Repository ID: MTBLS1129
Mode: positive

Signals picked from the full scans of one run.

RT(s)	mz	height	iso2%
462	728.565	4.7e3	-
462	872.536	3.7e3	-
462	792.565	3.6e3	-
462	341.161	3.3e3	-
462	639.386	3.2e3	-
462	469.229	3.2e3	-
462	848.536	2.9e3	-
462	898.550	2.9e3	-
462	575.505	2.9e3	-
462	882.493	2.8e3	-
462	765.531	4.9e3	-
462	865.513	2.7e3	-
462	196.313	3.0e3	-
462	220.023	2.8e3	-
462	362.244	2.7e3	-
463	357.299	4.4e3	-
464	716.547	1.4e4	-
464	429.300	5.0e3	-
464	721.500	5.0e3	-
464	722.507	4.9e3	-
464	415.235	3.7e3	-
464	353.266	2.8e3	-
465	413.267	9.0e3	-
465	678.498	6.0e3	-
465	504.350	3.4e3	-
465	621.438	9.4e3	-
465	672.523	1.8e4	6
465	217.107	5.7e3	-
465	677.478	5.5e3	-
465	284.910	2.9e3	-
466	882.494	3.6e3	-
466	361.234	1.1e4	-
466	665.465	6.2e3	-
466	236.070	3.6e3	-
466	719.559	3.1e3	-
467	633.450	7.3e3	-
467	863.506	3.7e3	-
467	383.204	3.7e3	-
467	883.500	2.9e3	-
467	492.345	3.8e3	-
467	369.344	3.7e3	-
467	865.523	3.5e3	-
467	764.529	3.3e3	-
467	554.318	2.9e3	-
467	489.361	6.7e3	-
468	210.127	7.0e3	-
468	589.425	1.0e4	-
468	590.425	3.4e3	-
468	792.576	3.1e3	-
468	337.105	3.1e3	-
468	427.305	5.2e3	-
468	338.346	4.8e3	-
468	104.107	4.1e3	-
468	719.575	3.2e3	-
469	279.092	1.8e4	-
469	589.432	8.3e3	-
469	445.329	2.9e3	-
469	375.228	1.7e4	-
469	387.182	7.8e3	42
469	217.104	5.2e3	-
469	749.525	4.4e3	-
469	437.194	4.0e3	-
469	369.208	3.4e3	-
469	376.226	3.0e3	-
469	545.401	1.3e4	-
469	538.486	3.9e3	-
469	358.307	2.7e3	-
470	357.299	1.5e4	-
470	379.281	1.1e4	-
470	265.253	1.1e4	-
470	438.501	3.5e3	-
470	69.995	3.4e3	-
470	559.367	3.1e3	-
470	362.237	2.7e3	-
470	558.351	1.1e4	-
470	199.188	7.4e3	-
470	678.506	5.0e3	-
471	496.421	2.0e4	-
471	501.376	1.8e4	-
471	578.416	1.4e4	-
471	484.473	7.7e3	-
471	400.304	3.2e3	-
471	479.393	3.1e3	-
471	194.154	1.4e4	-
471	742.546	8.2e3	-
471	600.401	7.0e3	-
471	494.317	6.3e3	-
471	792.563	3.7e3	-
471	351.227	9.7e3	-
471	289.254	7.6e3	-
471	345.209	5.6e3	-
471	794.592	5.4e3	-
471	719.559	3.1e3	-
472	165.991	1.0e4	-
472	452.395	9.6e3	-
472	435.368	6.5e3	-
472	728.565	5.7e3	-
472	769.565	5.7e3	-
472	458.351	4.7e3	-
472	149.086	3.3e3	-
472	218.151	3.0e3	-
472	742.530	8.3e3	-
472	538.343	5.3e3	-
472	91.009	3.1e3	-
472	559.130	1.7e4	33
472	371.099	9.2e3	-
472	355.069	7.7e3	-
472	835.595	4.6e3	-
472	764.540	4.0e3	-
473	413.324	1.9e4	-
473	391.341	9.8e3	-
473	893.554	4.8e3	-
473	539.348	4.5e3	-
473	436.399	2.9e3	-
473	625.523	2.8e3	-
473	99.513	1.3e4	-
473	369.296	1.0e4	-
473	792.574	3.5e3	-
473	824.549	4.0e3	-
473	625.517	2.8e3	-
473	867.540	1.6e4	-
473	796.513	4.8e3	-
474	450.291	6.0e3	-
474	677.549	3.8e3	-
474	383.280	3.2e3	-
474	91.505	1.5e4	-
474	533.387	1.1e4	-
474	142.988	5.8e3	-
474	915.542	4.5e3	-
474	748.524	1.0e4	-
474	406.264	5.0e3	-
474	699.535	2.8e3	-
474	163.098	2.6e3	-
475	98.962	1.6e4	-
475	798.538	1.5e4	-
475	100.957	6.1e3	-
475	825.480	2.8e3	-
475	846.533	6.1e3	-
475	868.543	5.9e3	-
475	865.514	3.2e3	-
475	504.347	2.8e3	-
476	166.106	4.4e3	-
476	601.517	3.5e3	-
476	865.524	3.4e3	-
476	565.364	3.1e3	-
476	261.130	5.8e3	-
476	428.334	5.5e3	-
476	100.511	5.0e3	-
476	125.083	1.2e4	-
476	167.986	4.1e3	-
477	140.996	1.3e4	-
477	186.981	5.9e3	-
477	328.319	4.7e3	-
477	799.540	4.5e3	-
477	217.104	5.7e3	-
477	143.959	8.9e3	-
477	145.954	3.8e3	-
477	189.114	3.0e3	-
477	247.167	3.0e3	-
477	905.481	2.8e3	-
478	184.986	1.5e4	-
478	882.490	4.0e3	-
478	125.087	1.1e4	-
478	220.023	3.1e3	-
479	538.332	1.2e4	-
479	236.073	4.6e3	-
479	217.107	5.2e3	-
479	604.438	3.6e3	-
479	494.590	2.9e3	-
479	322.346	2.9e3	-
479	329.270	4.7e3	-
479	307.263	5.0e3	-
479	667.560	4.1e3	-
480	382.318	3.5e3	-
480	132.055	2.7e3	-
481	377.241	1.6e4	-
481	744.559	1.6e4	-
481	111.020	4.6e3	-
481	678.505	4.3e3	-
481	371.223	3.1e3	-
481	387.194	3.1e3	-
481	389.197	2.0e4	34
481	496.375	1.5e4	-
481	760.863	1.5e4	-
481	734.566	1.3e4	-
481	518.356	7.4e3	-
481	750.535	7.0e3	-
481	812.606	4.9e3	-
481	564.339	4.6e3	-
481	835.600	4.4e3	-
481	745.591	3.6e3	-
481	498.490	3.6e3	-
481	343.786	3.1e3	-
481	700.504	3.0e3	-
481	808.871	2.9e3	-
481	184.073	1.9e4	-
481	742.542	8.3e3	-
481	735.582	3.7e3	-
481	771.495	3.5e3	-
481	802.535	3.0e3	-
